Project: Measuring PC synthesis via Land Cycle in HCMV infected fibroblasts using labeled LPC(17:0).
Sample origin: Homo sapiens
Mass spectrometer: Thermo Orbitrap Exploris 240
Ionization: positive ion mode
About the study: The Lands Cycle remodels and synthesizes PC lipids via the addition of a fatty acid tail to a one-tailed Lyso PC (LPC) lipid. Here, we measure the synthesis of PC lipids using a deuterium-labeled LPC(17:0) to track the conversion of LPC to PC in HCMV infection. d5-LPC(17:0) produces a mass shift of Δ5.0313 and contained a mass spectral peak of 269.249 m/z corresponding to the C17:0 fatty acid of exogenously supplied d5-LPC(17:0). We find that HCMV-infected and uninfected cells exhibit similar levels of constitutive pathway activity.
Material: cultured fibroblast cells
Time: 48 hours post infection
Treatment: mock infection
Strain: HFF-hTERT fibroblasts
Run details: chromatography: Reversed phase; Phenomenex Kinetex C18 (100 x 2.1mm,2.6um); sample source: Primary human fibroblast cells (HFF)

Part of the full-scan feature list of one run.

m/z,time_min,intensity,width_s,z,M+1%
849.292,9.46,1.3e5,3,-,-
1023.748,9.46,1.2e5,5,-,-
660.614,9.46,9.6e4,64,-,-
634.649,9.48,2.3e5,4,1,53
880.715,9.48,1.0e5,3,-,-
626.234,9.48,1.0e5,2,-,-
922.725,9.48,7.9e4,11,-,-
531.461,9.48,6.1e4,9,-,-
674.643,9.49,2.4e5,4,1,58
753.781,9.49,2.2e5,4,1,76
668.619,9.49,8.0e4,6,-,-
648.526,9.53,5.7e4,42,-,-
660.665,9.53,5.4e4,4,-,-
678.676,9.54,3.5e5,4,1,45
700.658,9.54,9.1e4,4,1,52
779.799,9.54,6.9e4,3,1,59
780.709,9.54,5.1e4,9,-,-
696.614,9.55,7.2e4,9,1,50
980.278,9.56,4.3e5,4,1,87
664.660,9.56,2.7e5,5,1,47
646.650,9.56,2.4e5,4,1,55
686.643,9.56,1.4e5,4,1,56
765.781,9.56,1.1e5,5,1,62
694.635,9.60,5.5e4,7,1,44
690.677,9.60,4.8e4,4,1,59
703.585,9.63,4.3e5,6,1,45
768.708,9.63,2.3e5,6,1,63
509.457,9.63,9.4e4,6,1,37
537.488,9.63,6.2e4,4,-,-
656.618,9.65,6.3e4,4,1,43
661.575,9.66,6.6e4,4,1,36
740.712,9.67,7.4e4,5,1,61
621.582,9.67,6.2e4,4,-,-
688.658,9.71,6.7e4,4,1,30
666.676,9.72,1.7e5,4,1,45
678.676,9.79,1.8e5,4,1,58
660.666,9.79,1.3e5,4,1,51
700.658,9.79,1.1e5,4,1,39
779.797,9.79,6.8e4,4,1,55
912.740,9.80,4.9e4,11,-,-
920.311,9.82,1.4e5,4,1,82
740.677,9.87,2.9e5,6,1,52
509.456,9.87,1.5e5,6,1,32
719.559,9.87,6.2e4,5,-,-
771.572,9.87,4.8e4,4,-,-
1054.297,9.88,4.5e5,4,1,94
768.707,9.90,5.2e5,5,1,42
635.597,9.90,4.6e5,4,1,50
754.728,9.90,4.5e5,4,1,52
675.590,9.90,4.2e5,4,1,43
670.634,9.90,3.1e5,5,1,53
537.488,9.90,1.2e5,4,1,33
725.640,9.90,8.2e4,5,-,-
740.713,9.90,7.1e4,3,1,52
712.682,9.90,5.3e4,4,-,-
1390.975,9.91,6.6e4,5,1,69
696.650,9.93,4.8e4,7,-,-
680.692,9.94,6.3e4,5,1,53
451.487,9.95,5.3e4,4,-,-
616.602,9.99,6.5e4,4,1,35
900.741,9.99,5.5e4,14,-,-
665.569,9.99,5.2e4,47,-,-
724.646,10.01,5.1e4,8,-,-
722.667,10.03,5.8e4,5,1,56
915.766,10.05,4.8e4,5,2,100
1409.947,10.08,5.1e4,9,1,104
679.603,10.11,2.0e5,4,1,45
687.677,10.11,8.0e4,4,1,56
1404.991,10.12,9.5e4,9,1,107
780.724,10.12,7.6e4,4,1,53
766.708,10.13,1.1e5,6,1,63
994.330,10.16,6.4e4,4,1,95
810.755,10.17,5.7e5,5,1,60
731.616,10.17,2.0e5,5,1,47
796.739,10.17,1.4e5,5,1,55
687.569,10.17,6.3e4,4,1,63
383.331,10.18,9.7e4,5,1,36
604.603,10.18,5.1e4,4,-,-
969.836,10.18,5.0e4,7,1,79
1128.315,10.19,5.4e5,4,1,103
632.538,10.19,5.2e4,4,-,-
736.646,10.20,6.0e4,4,-,-
1432.009,10.20,5.0e4,10,-,-
1431.006,10.23,4.8e4,10,-,-
630.619,10.24,2.6e5,4,1,43
1419.007,10.27,1.5e5,11,1,104
1423.962,10.29,9.2e4,8,1,86
1445.945,10.29,5.2e4,9,-,-
698.666,10.34,1.1e5,5,1,37
703.621,10.34,1.1e5,5,1,50
537.488,10.34,5.6e4,6,-,-
731.616,10.35,3.6e5,6,1,51
768.708,10.35,1.4e5,8,1,77
663.630,10.35,8.9e4,5,1,45
782.760,10.36,1.2e5,5,1,43
753.673,10.36,6.4e4,5,-,-
796.739,10.37,2.3e5,7,1,61
1003.910,10.38,6.1e4,4,1,39
713.649,10.39,8.0e4,7,-,-
918.812,10.39,6.7e4,14,1,76
1449.978,10.39,4.8e4,11,1,83
1445.022,10.40,9.3e4,9,1,71
1002.906,10.41,5.7e4,8,-,-
1459.960,10.44,5.0e4,8,1,89
1433.022,10.45,1.5e5,10,1,108
1437.978,10.45,1.2e5,8,1,95
890.840,10.45,7.8e4,4,1,52
991.284,10.45,5.3e4,4,2,71
1068.349,10.46,4.8e4,3,1,92
479.519,10.47,8.0e4,4,-,-
501.501,10.47,4.8e4,4,-,-
1203.335,10.49,4.6e5,4,1,103
1202.334,10.49,3.7e5,4,-,-
738.661,10.51,6.2e4,8,1,50
822.755,10.53,6.2e4,8,-,-
812.655,10.54,1.1e5,4,1,66
896.748,10.55,8.9e4,4,1,79
681.582,10.60,5.5e4,5,-,-
1473.975,10.61,4.8e4,8,-,-
1448.041,10.62,1.3e5,14,1,47
764.677,10.62,7.2e4,10,1,73
848.770,10.63,6.3e4,9,-,-
1459.036,10.63,5.3e4,11,-,-
1451.992,10.64,9.1e4,10,1,97
1447.037,10.65,1.5e5,11,-,-
1027.293,10.65,5.4e4,4,2,96
914.781,10.65,5.2e4,26,1,55
917.800,10.65,5.0e4,9,-,-
1028.793,10.65,4.9e4,3,-,-
660.570,10.66,1.4e5,4,1,38
632.634,10.66,6.7e4,5,1,50
550.556,10.66,5.9e4,5,1,51
744.663,10.66,5.8e4,4,1,67
665.525,10.67,5.5e4,4,1,53
916.797,10.68,8.3e4,13,-,-
533.529,10.68,5.9e4,6,-,-
752.676,10.70,5.9e4,10,1,57
836.771,10.71,6.3e4,7,1,42
790.692,10.73,5.8e4,15,-,-
1461.053,10.77,7.3e4,11,1,102
1473.054,10.77,5.6e4,9,1,89
1276.353,10.78,3.8e5,4,1,120
838.786,10.82,4.3e5,6,1,56
759.648,10.82,1.6e5,6,1,54
824.770,10.83,1.4e5,6,1,63
740.676,10.85,1.4e5,6,1,56
778.692,10.86,8.0e4,11,1,55
862.786,10.86,7.0e4,9,-,-
918.872,10.86,5.1e4,4,1,67
766.692,10.95,2.0e5,7,1,57
850.786,10.95,1.7e5,7,1,69
892.739,10.95,1.4e5,6,1,69
976.832,10.95,8.0e4,6,1,69
897.694,10.95,5.5e4,4,1,50
771.648,10.96,5.6e4,7,1,68
804.708,11.01,7.4e4,12,1,58
900.801,11.01,5.4e4,17,-,-
794.715,11.03,5.2e4,7,-,-
1351.373,11.07,3.3e5,4,1,96
792.708,11.07,2.6e5,10,1,62
1350.372,11.07,2.3e5,5,-,-
797.663,11.07,9.8e4,9,1,48
876.801,11.08,2.1e5,9,1,62
780.708,11.17,1.8e5,8,1,62
868.739,11.17,7.4e4,13,1,57
785.663,11.17,5.7e4,7,1,58
918.812,11.18,8.5e4,6,1,59
823.679,11.18,7.8e4,11,1,59
578.587,11.18,5.1e4,5,-,-
1002.905,11.18,4.9e4,4,1,76
902.817,11.19,2.0e5,12,1,71
864.802,11.19,1.5e5,8,1,76
561.560,11.19,6.1e4,4,-,-
818.723,11.20,2.3e5,11,-,-
488.301,11.20,7.1e4,102,-,-
964.833,11.22,1.5e5,3,1,55
830.724,11.22,6.2e4,11,1,58
1137.821,11.22,5.4e4,2,2,94
819.727,11.23,1.4e5,13,-,-
937.805,11.23,6.6e4,4,1,55
936.802,11.23,6.6e4,8,-,-
899.710,11.24,3.4e5,6,1,62
921.765,11.24,5.7e4,5,-,-
866.817,11.26,1.9e5,6,1,62
915.684,11.26,6.0e4,6,-,-
806.723,11.27,3.6e5,8,1,57
782.723,11.27,3.3e5,11,1,54
891.821,11.27,1.6e5,8,-,-
787.678,11.27,7.8e4,5,1,53
885.673,11.29,3.8e5,4,1,67
950.794,11.29,2.9e5,4,1,74
863.691,11.29,2.4e5,4,1,76
907.729,11.29,1.3e5,4,1,56
768.708,11.30,2.8e5,5,1,47
890.817,11.30,2.7e5,9,-,-
852.802,11.30,2.3e5,4,1,67
922.765,11.30,1.9e5,4,1,61
811.679,11.30,1.2e5,7,1,51
773.663,11.30,7.7e4,4,1,62
856.739,11.30,5.3e4,12,1,60
